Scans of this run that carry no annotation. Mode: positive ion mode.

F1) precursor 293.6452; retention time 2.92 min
strong (>30%): 277.0947 271.1318 251.0805 233.0698 207.0564
medium (5-30%): 273.1312 272.1328 262.1244 249.1198 247.0869 241.1124 240.1140 227.1048 218.0964 211.0621 205.0903 196.0888 193.0638 189.0439 183.0791 174.0763 163.0273 161.0663 152.0591 145.0166 139.0521 126.0429 89.0611

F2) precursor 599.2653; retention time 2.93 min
strong (>30%): 599.2657
medium (5-30%): 597.2719 539.2690
weak (<5%): 597.2018 596.2972 581.3216 557.2310 556.2643 542.2678 540.2856 482.2686 481.2598 480.8843 432.8242 367.1032 321.1370 319.1069 303.1133 277.0991 251.1662 251.0772 233.0696 216.1026 207.0555 191.2283 189.0448 181.0379 163.0358

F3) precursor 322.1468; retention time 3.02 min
strong (>30%): 322.1475
medium (5-30%): 271.1277 251.0838 240.1132 233.0696 227.1028 225.0847 218.0991 207.0538 203.0773 181.0641 168.0555 159.0486 146.0417 145.0168
weak (<5%): 300.1310 277.0921 262.1218 247.1013 205.0907 196.0850 190.0735 189.0433 174.0726 166.0900 161.0654 152.0588 103.0359

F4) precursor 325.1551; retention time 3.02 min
strong (>30%): 325.1567
medium (5-30%): 323.1541 204.0693 182.0809 182.0629 165.0731 164.0706 136.0740
weak (<5%): 323.1865 306.1375 294.1164 281.0850 271.1490 255.1121 249.0984 246.1100 225.0786 211.0079 207.0841 197.0839 192.0650 190.0641 188.1051 155.0654 146.0417 134.0944 133.0360 117.9692

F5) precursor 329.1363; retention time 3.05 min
strong (>30%): 329.1371
medium (5-30%): 247.1028 233.0699 225.0896 203.0750 189.0443 188.1024 181.0627 177.1101 168.0556 166.0905 159.0489 146.0415 144.0774 133.0857 89.0591
weak (<5%): 300.1273 291.1260 278.1175 277.0950 269.1174 234.0947 221.1394 210.1167 207.0554 177.0605 139.0515 103.0368

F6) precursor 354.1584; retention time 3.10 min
strong (>30%): 354.1589
weak (<5%): 352.2065 352.1553 351.6529 351.1446 340.2139 329.1418 301.1321 225.0911 217.1060 189.0446 182.0641 177.1131 160.0455 145.0175 137.0360 120.0838 103.0403 90.0606 89.0601

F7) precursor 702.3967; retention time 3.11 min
strong (>30%): 702.3969 701.3937
medium (5-30%): 701.2972
weak (<5%): 702.2972

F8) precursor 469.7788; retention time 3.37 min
strong (>30%): 461.7682 461.2695 177.1146 166.0907 133.0854 89.0588
medium (5-30%): 467.2625 462.2682 459.2970 458.7892 450.7781 450.2823 447.2365 443.2022 277.0963 276.1735 254.1466 232.1318 230.1542 221.1420 210.1153 199.1314 188.1049 178.1190 155.0645 144.0743 103.0417

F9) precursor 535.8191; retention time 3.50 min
strong (>30%): 535.8154 527.8084 527.3063 232.1278 188.1025 177.1145 133.0856 89.0594
medium (5-30%): 528.3081 527.2568 525.7296 482.2742 481.2439 461.2730 371.2267 348.2249 265.1646 254.1391 233.0692 221.1414 193.0488 179.1198 178.1140 177.0614 166.0898 149.0236 144.0751 87.0424

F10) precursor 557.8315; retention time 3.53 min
strong (>30%): 557.8336 549.8143 549.3230 254.1408 232.1313 177.1128 166.0889 133.0845 89.0585
medium (5-30%): 556.2798 555.3549 555.2037 549.6268 547.8403 547.3432 527.3323 393.2136 298.1682 276.1589 259.8303 222.1526 221.1374 218.1076 188.1023 175.0956 145.0541 144.0763 134.0912

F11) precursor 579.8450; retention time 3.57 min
strong (>30%): 579.8438 571.3304 177.1120 133.0856 89.0596
medium (5-30%): 578.2842 577.8650 577.3721 572.3416 571.8323 569.3630 568.8586 364.3596 298.6752 298.1706 276.1559 254.1438 232.1307 221.1386 210.1167 199.1432 194.0475 193.0508 188.0958 166.0900 144.0784 134.0903 105.8815

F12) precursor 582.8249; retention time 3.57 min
strong (>30%): 582.8254
medium (5-30%): 580.8544 580.3477 579.8448 572.3374 571.8381 571.3315 221.1464 210.1192 193.0486 177.1113 166.0882 146.0945 133.0854 89.0584
weak (<5%): 579.3623 579.3198 566.3032 419.2221 288.1600 277.1709 276.1655 254.1393 188.1016 177.9936 149.0240 144.0787 117.0920

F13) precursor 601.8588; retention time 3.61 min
strong (>30%): 601.8599 593.3480 133.0871 89.0598
medium (5-30%): 599.3762 599.2436 594.3522 593.8416 591.3559 590.8708 577.5642 355.7141 342.1885 298.1718 282.8835 277.0988 276.1582 243.1516 239.1239 232.1317 221.1390 217.1123 199.1252 188.1028 177.1119 146.0919 144.0796 103.0422

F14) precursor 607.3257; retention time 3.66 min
strong (>30%): 133.0838 103.0384 89.0612
medium (5-30%): 594.5952 593.3353 468.2453 398.2510 343.1614 326.7913 305.1556 265.1560 261.1346 239.1175 235.1198 228.1294 221.1392 217.1065 207.1272 195.0941 191.0886 177.1128 173.0816 168.1049 163.0987 151.0670 147.0644 131.0711 80.0543

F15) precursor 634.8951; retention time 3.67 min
strong (>30%): 633.3366 133.0872 89.0592
medium (5-30%): 634.8968 633.2512 631.8564 626.3745 615.3496 590.8567 507.2773 407.1333 342.1860 331.1765 298.1672 283.1685 283.1265 276.1623 243.1524 232.1309 221.1331 219.1213 188.0996 177.1140 175.0942 166.0916 117.0906 103.0370 102.0686

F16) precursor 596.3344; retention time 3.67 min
strong (>30%): 594.3212 593.3113 133.0852 103.0381
medium (5-30%): 593.2615 571.9866 482.2281 419.2242 296.1554 272.1544 265.1659 250.1099 249.9874 235.1185 212.1362 207.0065 197.9670 191.0919 184.1019 177.1112 175.0898 167.1344 166.0905 147.0989 147.0660 111.0439 102.0687 87.0424

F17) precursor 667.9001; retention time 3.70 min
strong (>30%): 667.9058 665.4155 660.3834 659.8832 659.3910 133.0874 89.0591
medium (5-30%): 666.3779 665.9204 659.9617 656.8996 653.3686 639.5231 628.3917 567.2916 475.4007 431.1359 318.2114 259.0815 232.1288 229.8010 200.9001 188.0979 180.1020 177.1115 151.0922 144.0833 102.0680

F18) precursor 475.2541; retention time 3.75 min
strong (>30%): 475.2512
medium (5-30%): 221.1391 210.1164 177.1126 155.0985 133.0869 89.0606
weak (<5%): 472.2451 416.1753 298.1694 295.1412 254.1437 235.7953 233.0635 232.1308 219.1234 207.7693 199.1195 186.0845 178.1237 175.0995 166.0928 153.0609 148.9561 146.0950 117.0432 102.0665

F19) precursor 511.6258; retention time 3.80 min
strong (>30%): 215.1262 177.1129 89.0604
medium (5-30%): 508.9350 507.7903 506.3131 504.3031 497.2944 479.2826 441.1432 303.1846 298.1121 294.8293 291.1356 279.8210 259.1524 235.7923 232.1313 221.1416 188.1039 166.0944 145.8926 134.0905 133.0852 124.0800 117.0905 80.0577

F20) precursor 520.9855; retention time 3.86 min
strong (>30%): 177.1134 133.0873 89.0579
medium (5-30%): 352.7114 327.6819 313.1465 291.1208 287.1488 279.1382 265.1666 260.1102 233.7936 233.1032 222.8017 221.1385 211.1038 168.1050 164.0977 151.0663 147.0974 146.0973 131.0760 127.0480 124.0812 119.0522 103.0382 102.0681 87.0416

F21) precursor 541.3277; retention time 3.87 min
strong (>30%): 215.1290 177.1141 133.0858 89.0600
medium (5-30%): 539.3319 538.3050 523.3255 391.1920 347.2057 309.8427 280.1560 265.1639 243.1453 233.0655 225.1486 221.1364 216.1378 207.0540 197.1147 188.1029 181.0621 168.0510 166.0899 130.1059 117.0965 102.0640 87.0415 80.0560

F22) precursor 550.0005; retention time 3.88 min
strong (>30%): 177.1140 146.0946 133.0850 89.0592
medium (5-30%): 547.2825 313.1393 279.8211 265.1574 243.1518 221.1398 205.1100 199.1263 199.0939 188.1046 178.1152 175.0955 168.1082 166.0885 155.1009 151.0698 134.0879 131.0712 124.0820 117.0947 103.0371 102.0678 87.0409 80.0539

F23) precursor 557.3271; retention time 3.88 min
strong (>30%): 555.3083 221.1411 215.1304 177.1125 144.0775 133.0853 89.0601
medium (5-30%): 550.9449 523.3169 484.7085 479.2882 397.7087 368.9265 257.8102 254.1355 239.1174 233.0665 230.1377 210.1219 202.9957 188.1065 168.1069 146.0937 145.0144 124.0800 102.0643 87.0414 80.0551

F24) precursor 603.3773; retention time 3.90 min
strong (>30%): 215.1276
medium (5-30%): 603.3762 586.3480 585.3560 567.3370 347.2119 303.1819 259.1541 216.1312 133.0833 89.0592
weak (<5%): 569.3391 568.3084 480.2881 479.3068 438.2459 402.2139 333.8481 304.1921 303.1387 221.1407 217.1295 201.0922 189.1087 177.1127 149.1059 146.0963 102.0713

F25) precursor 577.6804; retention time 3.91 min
strong (>30%): 199.1274 177.1104 133.0858 89.0584
medium (5-30%): 576.0021 575.3033 402.2250 384.7274 357.6722 309.1885 265.1649 251.0772 240.1171 221.1389 219.1282 168.0584 155.1010 146.0978 145.0605 144.0786 134.0883 124.0830 111.0772 103.0355 102.0664 90.0623 87.0411 80.0566

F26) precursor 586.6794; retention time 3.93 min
strong (>30%): 584.6576 215.1317 177.1132 133.0853 89.0609
medium (5-30%): 584.9976 567.3290 565.3831 541.7339 523.3090 496.9482 481.2675 331.1682 314.1654 309.1942 303.1845 254.1452 235.0844 223.1602 188.1055 168.1138 146.0233 124.0790 120.0785 103.0388 102.0657 91.0796 87.0427

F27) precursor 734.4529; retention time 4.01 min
strong (>30%): 734.4578 215.1275
medium (5-30%): 718.4117 347.2025 303.1818 260.1647 259.1551 216.1256 193.1010 175.0950 133.0839
weak (<5%): 732.9074 718.4564 670.0532 618.4063 569.9618 569.2812 479.2788 425.2292 348.1454 259.1278 256.1634 244.0815 214.2205 197.1180 137.0538 89.0585 81.0261

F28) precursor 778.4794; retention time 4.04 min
strong (>30%): 778.4861 215.1302
medium (5-30%): 776.9690 775.3970 750.9258 711.3790 595.3459 416.9227 396.2415 391.2330 347.2074 303.1781 280.1276 270.1547 260.1548 259.1524 241.1389 216.1323 202.1133 198.1217 133.0903 89.0603 81.0312
weak (<5%): 468.2689 384.0492 333.1510 248.0014 212.1376

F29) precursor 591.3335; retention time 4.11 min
strong (>30%): 591.3350
medium (5-30%): 589.0720 588.8328 588.3304 575.1635 558.2545 524.2758 519.0253 513.2643 511.2072 484.0947 470.2682 299.0144 280.1385 277.1512 271.1448 257.1705 254.1521 221.1215 220.1084 199.1353 188.1066 180.1110 179.1023 178.9747 173.0642 146.0955 89.0580

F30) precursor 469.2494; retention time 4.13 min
strong (>30%): 469.2457
medium (5-30%): 466.8958 466.2350 449.7606 449.2423 431.1464 409.0245 373.1015 361.7214 346.8954 340.7767 313.0660 293.9862 281.1322 272.9182 271.1122 263.2146 215.1304 213.1281 207.1093 196.0168 192.9479 189.1234 187.0975 144.0761 143.0115 125.0937 89.0598

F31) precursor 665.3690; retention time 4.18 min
strong (>30%): 665.3724
medium (5-30%): 654.7609 622.0223 602.0202 582.0005 568.0931 564.2292 555.6227 542.0102 371.1552 346.1930 323.3712 306.1404 269.8852 264.9610 261.1240 257.1152 251.1466 229.1385 210.0775 199.0168 163.1502 133.0844 117.0934 109.0635 100.9454 95.0472 81.0687

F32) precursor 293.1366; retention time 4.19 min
strong (>30%): 293.1385
medium (5-30%): 277.2104 253.1378 243.1422 242.0342 234.1186 233.1171 223.1655 215.1371 211.1351 186.1600 174.0983 157.0968 155.1077 107.0816 79.0216
weak (<5%): 257.1797

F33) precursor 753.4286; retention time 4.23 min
strong (>30%): 753.4191
medium (5-30%): 749.3831 738.6008 688.3987 549.0750 534.1942 477.7036 477.3297 475.2909 353.2087 348.6829 344.0594 303.1888 303.1646 288.2128 280.1356 241.0730 239.1284 238.1133 229.1412 223.0627 219.1303 213.1324 169.9012 154.8186 145.1034 133.0892 119.0688

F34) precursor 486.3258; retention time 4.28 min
strong (>30%): 143.1076
medium (5-30%): 486.3263 484.7671 484.2515 469.3036 426.3004 419.1508 401.1702 384.0793 347.1679 323.9357 315.0452 299.6853 299.1074 290.2527 275.1060 243.1243 226.9150 205.0358 188.1028 147.0357 140.9105 133.0909 119.0470 117.0892 117.0703 99.0803
weak (<5%): 236.9902

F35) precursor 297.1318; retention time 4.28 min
strong (>30%): 297.1332
medium (5-30%): 273.0793 254.0021 237.1121 227.1621 186.9147 155.1044 91.0543

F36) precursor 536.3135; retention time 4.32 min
strong (>30%): 536.3131 533.3087 533.1866 521.2731 117.0875
medium (5-30%): 533.2238 495.1929 493.0446 447.1685 431.2609 393.1995 391.0441 387.0096 379.0982 350.1856 336.2179 333.2022 307.1222 261.1696 251.1299 231.1629 196.0144 177.1130 160.1199 159.1148 147.1177 141.0942 104.9584

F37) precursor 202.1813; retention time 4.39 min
strong (>30%): 202.1820 174.1877
medium (5-30%): 184.1618 184.1223 156.1774 155.9745 132.9564
weak (<5%): 190.9170 187.8882

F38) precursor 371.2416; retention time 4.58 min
strong (>30%): 371.2392
medium (5-30%): 351.9567 338.7079 331.8494 328.9383 328.1221 327.0673 325.0482 318.0532 314.9431 300.9735 297.6958 291.9401 259.1591 237.1494 213.1147 212.1050 211.0677 200.9548 197.0528 195.0989 191.9585 186.9567 184.1683 156.9660 138.9383 138.0594 77.0073

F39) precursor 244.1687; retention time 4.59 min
strong (>30%): 244.1686
medium (5-30%): 242.1537 227.2047 218.9636 198.1904 184.9611 184.0704 160.0719 159.0693 131.0470
weak (<5%): 216.0821 187.0908 184.2063 173.0840 172.0772

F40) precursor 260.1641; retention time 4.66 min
strong (>30%): 260.1664
medium (5-30%): 186.0912 172.0778 159.0693
weak (<5%): 215.9338 202.9472 200.1049 199.0943 197.0605 195.0304 184.0780 171.1337 162.0515 160.0712 130.0669 101.0673

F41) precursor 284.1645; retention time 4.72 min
strong (>30%): 284.1663
medium (5-30%): 265.0959 207.1317 205.0128 198.0869 196.0832 187.0904 186.0902 184.0722 176.0721 175.0658 172.0758 165.1254 162.0549 161.0719 160.0732 159.0693 158.0600 153.0212 145.0202 133.0551 132.0474 125.0937 95.0841 89.0586 81.0691 81.0285

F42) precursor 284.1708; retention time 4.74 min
strong (>30%): 242.1189 234.0896 232.0547 213.1095 212.9422 202.0808 198.0920 196.9262 196.0768 191.1627 186.0945 186.0573 175.0642 174.0589 173.0748 172.0771 162.0543 159.0652 158.0605 139.0748 123.0795 117.0734 113.9635

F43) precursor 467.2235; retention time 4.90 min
strong (>30%): 467.2225
medium (5-30%): 464.7686 464.2377 445.1610 409.1858 407.2059 347.1765 287.1651 266.1838 257.1547 204.1467 171.1397 148.1182 147.1154 143.0371 131.0717 119.0867 89.0541
weak (<5%): 449.0986 402.7933 388.2289 356.1339 327.1829 313.2704 163.1084 143.1040 131.1052 81.0740

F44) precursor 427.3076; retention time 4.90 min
strong (>30%): 171.1379
medium (5-30%): 409.2811 172.1424
weak (<5%): 427.3134 410.2854 89.0593

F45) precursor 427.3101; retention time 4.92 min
strong (>30%): 171.1385
medium (5-30%): 409.2798 172.1403
weak (<5%): 410.2828 173.1472 133.0864

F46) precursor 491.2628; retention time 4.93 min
strong (>30%): 491.2612
medium (5-30%): 470.0229 448.1870 428.0150 426.9816 395.2464 391.1523 377.7759 371.2275 334.1517 321.1257 303.1892 268.1456 238.0950 212.9187 193.1212 191.1398 177.1007 175.1459 173.0825 151.1106 145.0527 136.9456 133.9852 133.0854 99.0827
weak (<5%): 489.2170 175.1219

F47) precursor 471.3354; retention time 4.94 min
strong (>30%): 171.1384
medium (5-30%): 454.3086 453.3067 172.1422
weak (<5%): 471.3360 133.0851 89.0596

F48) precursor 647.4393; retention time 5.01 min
strong (>30%): 171.1387
medium (5-30%): 647.4367 629.4135 172.1424 133.0851 89.0593
weak (<5%): 630.4153

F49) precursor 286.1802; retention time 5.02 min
strong (>30%): 286.1819
medium (5-30%): 284.1595 224.1022 197.0848 196.0747 184.0751 183.0660 176.0659 175.0641 174.0565 162.0561 159.0682 158.0603
weak (<5%): 283.2126 268.1670 244.8716 212.1049 198.0983 195.0659 188.0712 173.0770 172.0706 165.9983 150.0095 137.0555 123.0798 95.0337 83.0891

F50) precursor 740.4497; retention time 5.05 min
strong (>30%): 740.4493
weak (<5%): 738.5212 738.1149 734.2682 724.7132 715.3918 693.9474 679.6860 675.2593 639.3401 639.2719 629.9802 595.3337 559.0266 543.9786 539.2713 487.2216 473.2887 411.0383 319.1975 305.1587 298.2050 287.1472 221.1357 144.0781 133.0856 115.9592 109.0217

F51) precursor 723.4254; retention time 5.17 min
strong (>30%): 411.2522
medium (5-30%): 721.4162 720.2502 717.3541 612.8958 604.8666 599.3378 583.3066 565.7292 563.1689 555.2687 506.5672 445.2203 423.3870 413.2810 412.2538 409.2390 389.2680 309.0752 215.1443 212.2281 199.0952 121.0919
weak (<5%): 683.3343 617.3047 459.5548 384.2839 274.0623

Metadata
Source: Homo sapiens
Acquired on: maXis
Study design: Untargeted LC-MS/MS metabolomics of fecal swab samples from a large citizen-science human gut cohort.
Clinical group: unhealthy (not otherwise specified)
Material: feces
Extract: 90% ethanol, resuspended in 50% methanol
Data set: AmericanGut3K dataset
Tags: Fecal
Accession: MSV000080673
